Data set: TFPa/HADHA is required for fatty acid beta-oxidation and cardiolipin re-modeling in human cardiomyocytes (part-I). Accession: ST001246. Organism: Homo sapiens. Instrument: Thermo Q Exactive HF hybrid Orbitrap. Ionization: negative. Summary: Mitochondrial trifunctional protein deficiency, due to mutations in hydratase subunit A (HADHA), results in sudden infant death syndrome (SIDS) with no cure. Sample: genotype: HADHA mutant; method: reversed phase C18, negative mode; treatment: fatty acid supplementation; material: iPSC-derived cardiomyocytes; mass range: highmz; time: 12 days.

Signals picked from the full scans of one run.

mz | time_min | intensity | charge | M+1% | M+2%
1337.8904 | 5.58 | 3.4e4 | 1 | 64 | 48
1213.7598 | 5.58 | 3.2e4 | 1 | 50 | -
1534.3837 | 5.58 | 3.0e4 | - | - | -
1290.8788 | 5.58 | 2.9e4 | 1 | 120 | -
1368.8464 | 5.58 | 2.0e4 | - | - | -
1632.0480 | 5.58 | 1.9e4 | - | - | -
1303.0649 | 5.58 | 1.8e4 | - | - | -
1309.8297 | 5.58 | 1.7e4 | 1 | 65 | -
1341.8267 | 5.59 | 4.7e4 | 1 | 73 | -
1308.8250 | 5.60 | 3.3e4 | - | - | -
1633.0531 | 5.60 | 2.1e4 | - | - | -
1212.7554 | 5.60 | 3.8e4 | - | - | -
1356.0838 | 5.60 | 2.5e4 | 1 | 92 | -
1444.0430 | 5.60 | 1.9e4 | - | - | -
1595.2123 | 5.60 | 6.3e4 | - | - | -
1566.1149 | 5.60 | 2.9e4 | - | - | -
1549.1100 | 5.60 | 2.3e4 | - | - | -
1280.0541 | 5.61 | 1.3e5 | 1 | 94 | 42
1540.1241 | 5.61 | 9.3e4 | - | - | -
1282.8351 | 5.61 | 7.2e4 | - | - | -
1510.3152 | 5.61 | 5.3e4 | 1 | 93 | 45
1307.8179 | 5.61 | 4.8e4 | - | - | -
1511.2717 | 5.61 | 3.8e4 | - | - | -
1309.0768 | 5.61 | 2.7e4 | - | - | -
1367.8448 | 5.61 | 2.5e4 | - | - | -
1416.0872 | 5.61 | 2.1e4 | - | - | -
1575.1870 | 5.61 | 5.0e4 | - | - | -
1510.8604 | 5.61 | 4.0e4 | - | - | -
1524.0998 | 5.61 | 2.5e4 | - | - | -
1596.2152 | 5.61 | 7.4e4 | 1 | 45 | -
1565.1355 | 5.61 | 4.1e4 | - | - | -
1355.9385 | 5.61 | 3.3e4 | - | - | -
1576.1739 | 5.62 | 2.8e4 | - | - | -
1241.8547 | 5.62 | 2.4e4 | 1 | 74 | -
1541.1390 | 5.62 | 5.5e4 | - | - | -
1445.0556 | 5.62 | 2.2e4 | 1 | 52 | -
1540.1593 | 5.63 | 1.1e5 | - | - | -
1582.0870 | 5.63 | 7.2e4 | 1 | 125 | -
1389.0752 | 5.63 | 5.7e4 | 1 | 92 | 51
1571.2157 | 5.63 | 4.7e4 | 1 | 133 | 81
